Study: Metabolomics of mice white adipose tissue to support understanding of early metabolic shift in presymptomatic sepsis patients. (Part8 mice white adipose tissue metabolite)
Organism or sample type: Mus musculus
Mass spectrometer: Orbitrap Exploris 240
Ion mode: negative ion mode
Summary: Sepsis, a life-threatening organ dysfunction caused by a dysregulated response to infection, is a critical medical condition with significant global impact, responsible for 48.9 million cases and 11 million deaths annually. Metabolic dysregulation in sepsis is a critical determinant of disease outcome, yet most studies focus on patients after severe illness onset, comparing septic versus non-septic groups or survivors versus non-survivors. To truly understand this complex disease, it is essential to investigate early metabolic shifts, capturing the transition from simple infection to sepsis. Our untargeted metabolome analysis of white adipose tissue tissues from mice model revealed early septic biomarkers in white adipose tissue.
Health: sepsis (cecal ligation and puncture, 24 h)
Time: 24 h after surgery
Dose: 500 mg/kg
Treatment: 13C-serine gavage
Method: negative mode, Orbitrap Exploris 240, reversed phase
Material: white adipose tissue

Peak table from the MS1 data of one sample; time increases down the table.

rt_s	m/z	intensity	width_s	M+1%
301	212.882	3.9e4	28	-
301	247.962	4.2e4	25	-
302	116.928	1.5e5	18	-
302	119.907	4.1e4	7	-
304	303.050	1.5e5	2	-
304	256.955	1.2e5	63	-
304	427.915	1.1e5	3	-
304	429.912	1.0e5	3	-
304	335.061	9.1e4	2	-
304	395.932	6.4e4	3	-
304	414.945	6.1e4	3	-
304	512.929	5.9e4	3	-
304	228.960	3.4e4	28	-
304	210.950	4.1e4	62	-
306	227.905	5.7e4	6	-
306	240.872	5.6e4	25	-
307	129.936	1.6e5	4	-
307	133.907	1.0e5	9	-
307	303.913	7.6e4	25	-
307	252.916	7.5e4	25	-
307	265.890	4.9e4	25	-
307	119.908	4.3e4	4	-
307	295.882	3.9e4	26	-
307	218.868	3.0e4	14	-
308	202.072	1.1e5	3	-
308	201.125	7.4e4	3	-
310	554.720	5.7e4	26	-
310	556.720	3.8e4	55	-
310	273.065	3.5e4	4	-
310	309.113	3.2e4	4	-
311	187.873	1.4e5	25	-
311	228.846	1.1e5	25	-
311	226.900	6.1e4	25	-
311	150.876	3.7e4	27	-
312	182.046	4.4e4	3	-
313	308.864	7.1e4	43	-
313	340.854	3.3e4	26	-
313	484.789	5.5e4	73	-
313	285.909	5.0e4	80	-
313	171.879	4.6e4	25	-
314	242.852	3.8e4	53	-
315	238.875	1.3e5	25	-
315	498.785	5.7e4	26	-
315	223.840	3.8e4	52	-
315	173.876	3.5e4	15	-
315	179.842	3.2e4	16	-
315	227.902	2.8e4	18	-
316	122.894	5.5e4	25	-
316	185.875	4.0e4	21	-
316	210.879	3.2e4	25	-
316	267.848	4.5e4	75	-
317	148.879	1.1e5	25	-
317	213.873	1.0e5	16	-
317	293.885	9.3e4	25	-
317	189.870	9.3e4	25	-
317	133.907	8.8e4	12	-
317	143.884	6.6e4	25	-
317	285.853	6.3e4	16	-
317	230.843	6.1e4	25	-
317	119.908	5.9e4	6	-
317	145.881	3.9e4	25	-
317	130.936	3.0e4	15	-
318	197.808	1.2e5	25	-
318	201.889	1.1e5	25	-
318	144.923	1.1e5	25	11
318	123.878	9.8e4	25	-
318	195.811	9.7e4	16	-
318	165.844	7.6e4	16	-
318	199.805	7.3e4	16	-
318	169.925	5.7e4	25	-
318	203.844	3.5e4	16	-
319	283.856	9.2e4	16	-
319	242.887	6.6e4	25	-
319	224.895	5.5e4	25	-
319	174.829	3.2e4	48	-
319	420.841	2.8e4	25	-
321	427.991	9.5e4	2	-
321	407.934	9.3e4	2	-
321	382.993	8.1e4	3	-
321	417.962	6.9e4	3	-
321	409.930	5.0e4	3	-
321	199.887	3.6e4	26	-
321	466.817	3.3e4	26	-
322	131.035	5.1e4	3	-
322	227.879	2.9e4	61	-
323	203.886	7.5e4	24	-
323	265.851	7.3e4	73	-
323	115.921	3.7e4	15	-
323	170.833	1.2e5	56	-
324	316.801	6.5e4	23	-
324	521.774	5.8e4	25	-
324	337.861	4.4e4	27	-
324	534.780	3.5e4	18	-
324	195.874	3.3e4	13	-
324	136.872	3.1e4	27	-
325	185.884	4.5e4	81	-
325	472.834	4.0e4	19	-
325	340.836	2.8e4	56	-
325	153.900	9.1e4	27	-
325	275.880	5.7e4	81	-
325	349.836	5.2e4	11	-
325	243.890	4.9e4	26	-
325	318.798	3.9e4	12	-
325	375.843	3.6e4	25	-
325	210.867	2.9e4	51	-
326	231.871	1.2e5	80	-
326	482.790	7.0e4	35	25
326	184.856	2.9e4	18	-
327	197.890	1.0e5	27	-
327	494.790	8.6e4	88	27
327	297.827	5.8e4	25	-
327	334.864	5.5e4	11	-
328	656.715	8.5e4	25	-
328	320.886	8.1e4	40	-
328	328.828	7.7e4	26	-
328	453.786	7.0e4	27	-
328	275.906	3.0e4	11	-
328	157.899	7.0e4	25	-
328	476.776	5.7e4	11	-
328	234.924	5.6e4	25	-
328	404.846	4.5e4	12	-
328	408.788	2.8e4	19	-
329	182.897	1.0e5	28	-
329	279.906	5.7e4	25	-
329	289.934	5.1e4	10	-
329	233.861	4.8e4	25	-
329	298.835	4.0e4	16	-
329	253.919	3.7e4	21	-
329	252.830	3.4e4	13	-
329	93.909	3.1e4	25	-
329	262.858	3.0e4	25	-
330	133.907	9.9e4	6	-
330	134.988	8.9e4	55	-
330	98.907	6.2e4	8	-
330	207.919	5.9e4	26	-
330	203.906	5.5e4	26	-
330	174.865	3.3e4	23	-
330	638.916	1.5e5	2	-
330	349.868	1.3e5	21	14
330	317.091	8.2e4	3	-
330	159.893	5.7e4	12	-
330	146.935	4.4e4	49	-
330	580.910	3.3e4	6	-
330	199.007	2.9e4	7	-
331	298.984	1.6e5	5	-
331	480.145	1.4e5	3	-
331	457.146	1.3e5	3	-
331	429.977	1.0e5	3	28
331	344.007	7.5e4	3	-
331	343.008	6.1e4	3	-
331	186.934	5.4e4	4	-
331	493.994	5.2e4	3	-
331	448.010	5.1e4	3	-
331	392.146	4.9e4	3	-
331	180.034	4.7e4	3	-
331	322.048	3.6e4	3	-
331	142.944	3.4e4	3	-
331	348.009	3.1e4	3	-
331	286.102	2.8e4	3	-
332	287.088	1.6e5	3	-
332	591.107	1.3e5	3	-
332	229.937	1.3e5	3	-
332	255.045	1.2e5	3	-
332	390.150	1.1e5	3	-
332	157.931	1.1e5	4	-
332	325.014	1.1e5	3	-
332	316.057	1.0e5	3	-
332	458.153	1.0e5	3	-
332	143.952	1.0e5	3	-
332	302.080	1.0e5	3	-
332	185.947	1.0e5	3	-
332	305.989	9.7e4	3	-
332	718.230	9.3e4	3	-
332	346.007	9.2e4	3	-
332	630.275	9.2e4	3	-
332	355.060	8.7e4	3	-
332	175.942	8.0e4	4	-
332	301.989	8.0e4	3	-
332	203.082	7.7e4	5	-
332	309.983	7.5e4	3	-
332	290.057	7.2e4	3	-
332	473.988	7.2e4	3	-
332	398.163	7.1e4	3	-
332	508.009	7.0e4	3	-
332	189.940	7.0e4	5	-
332	449.172	6.8e4	3	-
332	141.936	6.7e4	5	-
332	401.065	6.5e4	3	-
332	462.165	5.6e4	3	-
332	295.999	5.6e4	3	-
332	432.144	5.6e4	3	-
332	340.008	5.5e4	3	-
332	361.070	4.9e4	3	-
332	581.152	4.8e4	3	-
332	264.015	4.4e4	3	-
332	482.142	4.3e4	3	-
332	279.057	4.1e4	3	-
332	203.087	4.1e4	7	-
332	191.020	3.8e4	6	-
332	280.028	3.5e4	3	-
332	593.107	3.4e4	3	-
332	447.989	2.9e4	3	-
332	497.135	2.8e4	3	-
332	376.011	1.6e5	4	22
332	331.030	1.6e5	3	-
332	277.060	1.4e5	3	-
332	335.043	1.4e5	4	-
332	288.091	1.2e5	3	-
332	433.133	1.0e5	3	-
332	262.018	1.0e5	3	-
332	306.028	9.5e4	3	-
332	399.172	8.8e4	3	-
332	322.998	7.1e4	3	-
332	513.130	5.9e4	3	-
332	316.018	5.3e4	4	-
332	474.976	4.4e4	3	-
332	286.032	2.9e4	3	-
333	463.983	1.6e5	5	18
333	557.155	1.6e5	3	-
333	332.964	9.5e4	5	-
333	272.048	8.2e4	3	-
333	299.919	8.0e4	8	-
333	113.989	6.2e4	8	-
333	386.005	4.5e4	3	-
333	531.970	4.4e4	6	-
333	341.042	4.3e4	3	-
333	454.027	3.9e4	4	-
333	321.872	3.0e4	28	-
333	89.941	2.9e4	8	-
334	330.022	1.1e5	3	-
334	431.037	9.7e4	3	-
334	334.961	9.2e4	5	-
334	375.003	8.6e4	5	-
334	306.010	4.6e4	4	-
334	375.977	3.4e4	4	-
334	609.913	3.1e4	6	-
334	298.966	1.4e5	2	-
334	164.072	1.4e5	3	-
334	256.955	1.2e5	32	-
334	339.838	7.6e4	10	-
334	467.933	6.2e4	3	-
334	288.937	5.9e4	3	-
334	210.950	5.5e4	10	-
334	134.875	4.3e4	3	-
334	291.942	4.2e4	2	-
334	341.835	3.0e4	19	-
335	172.830	1.1e5	72	-
336	511.793	1.0e5	33	33
336	195.811	9.2e4	47	-
336	189.870	8.5e4	15	-
336	465.787	8.2e4	24	-
336	275.918	5.5e4	14	-
336	199.805	5.3e4	21	-
336	136.903	4.0e4	15	-
336	210.879	3.3e4	4	-
336	218.868	2.8e4	6	-
337	223.902	1.2e5	15	-
337	187.873	1.2e5	37	-
337	133.907	1.0e5	15	-
337	213.873	9.5e4	14	-
337	163.941	8.4e4	16	-
337	283.856	8.0e4	13	-
337	242.887	7.4e4	14	-
337	153.913	6.9e4	35	-
337	98.907	5.0e4	76	-
337	157.863	3.6e4	22	-
337	155.909	3.1e4	18	-
337	274.960	2.8e4	15	-
338	357.089	9.4e4	3	-
338	246.965	4.3e4	45	-
339	293.114	3.8e4	3	-
339	169.907	3.3e4	33	-
340	231.871	1.1e5	79	-
340	223.840	4.4e4	45	-
340	259.816	3.4e4	19	-
340	220.909	2.8e4	26	-
341	396.127	5.5e4	3	-
341	298.835	4.7e4	19	-
341	317.973	3.9e4	3	-
341	408.789	3.5e4	67	-
342	217.119	5.6e4	3	-
342	285.909	4.9e4	51	-
342	228.960	3.3e4	11	-
343	129.867	1.4e5	78	-
343	197.808	1.2e5	56	-
343	199.899	1.1e5	15	-
343	123.878	9.8e4	14	-
343	143.884	5.7e4	15	-
343	496.790	4.7e4	29	-
343	159.897	3.7e4	12	-
343	309.856	3.5e4	14	-
344	165.844	6.8e4	13	-
344	265.890	4.7e4	14	-
345	466.793	4.0e4	34	-
345	203.844	3.6e4	13	-
345	252.916	8.1e4	23	-
345	281.902	3.1e4	13	-
346	611.717	3.1e4	39	-
347	119.908	1.0e5	6	-
347	257.819	9.3e4	45	-
348	288.067	7.6e4	3	-
348	378.945	7.5e4	3	-
348	380.942	6.6e4	3	-
348	304.996	6.6e4	3	-
348	385.008	4.9e4	3	-
348	88.040	1.5e5	3	-
348	272.023	1.0e5	3	-
348	417.953	8.3e4	3	-
348	318.029	7.6e4	3	-
348	329.998	7.2e4	3	-
348	286.091	6.3e4	3	-
348	210.885	5.2e4	26	-
348	365.975	5.1e4	3	-
348	212.882	4.4e4	92	-
348	402.980	4.0e4	3	-
348	386.015	3.7e4	3	-
348	346.962	3.3e4	3	-
349	382.101	8.8e4	3	-
349	267.848	5.3e4	62	-
350	230.997	1.2e5	3	-
352	133.907	8.9e4	8	-
352	171.879	4.5e4	72	-
352	498.785	3.7e4	37	-
352	237.931	3.0e4	35	-
352	201.125	9.9e4	3	-
352	657.717	2.9e4	15	-
353	494.790	9.3e4	74	-
354	231.135	4.9e4	3	-
354	453.787	7.0e4	67	24
354	599.717	2.9e4	33	-
355	344.866	3.5e4	40	-
356	182.897	1.6e5	99	-
356	168.876	3.4e4	36	-
356	427.981	1.6e5	3	-
356	343.933	1.3e5	3	-
356	324.920	1.1e5	3	-
356	302.960	1.1e5	3	-
356	312.031	9.5e4	3	-
356	314.892	8.4e4	3	-
356	398.943	8.3e4	3	-
356	312.989	7.3e4	3	-
356	328.960	7.1e4	3	-
356	306.947	6.7e4	3	-
356	353.961	6.3e4	3	-
356	388.914	6.2e4	3	-
356	318.931	6.2e4	3	-
356	380.938	5.2e4	3	-
356	318.973	4.8e4	3	-
356	308.944	4.7e4	3	-
356	174.865	4.5e4	29	-
356	338.988	4.5e4	3	-
356	357.974	4.3e4	3	-
356	370.909	3.7e4	3	-
356	408.971	3.5e4	3	-
358	159.869	5.4e4	90	-
358	263.866	4.2e4	36	-
359	259.130	8.6e4	3	-
360	283.856	7.1e4	53	-
360	361.999	5.2e4	3	-
360	145.881	3.6e4	38	-
361	214.880	4.0e4	76	-
361	275.880	7.1e4	78	-
361	210.867	4.4e4	12	-
363	173.876	2.9e4	62	-
364	289.934	8.4e4	76	-
365	228.846	1.1e5	59	-
365	656.715	8.6e4	21	-
365	133.907	8.5e4	14	-
365	119.907	7.4e4	4	-
365	210.879	3.5e4	8	-
365	289.895	3.0e4	27	-
365	525.808	2.9e4	9	-
365	255.822	9.8e4	55	-
366	171.012	1.2e5	3	-
366	185.884	4.7e4	74	-
367	229.156	1.3e5	3	-
367	265.877	4.5e4	47	-
367	218.868	3.6e4	18	-
368	269.877	3.2e4	10	-
370	203.082	8.2e4	4	-
370	222.985	3.4e4	7	-
370	240.855	8.5e4	66	-
371	238.858	1.0e5	52	-
371	145.051	5.7e4	5	-
371	143.865	4.0e4	29	-
372	189.858	1.5e5	43	-
372	117.056	4.2e4	4	-
372	158.847	3.6e4	43	-
372	187.842	3.4e4	8	-
372	153.900	1.4e5	73	-
372	235.109	5.1e4	3	-
372	243.033	3.6e4	3	-
373	129.056	1.2e5	3	-
373	168.836	1.1e5	75	-
373	265.851	7.5e4	72	-
373	295.976	2.9e4	5	-
374	141.868	6.1e4	76	-
374	178.880	5.4e4	70	-
374	174.829	4.8e4	74	-
374	319.984	3.2e4	3	-
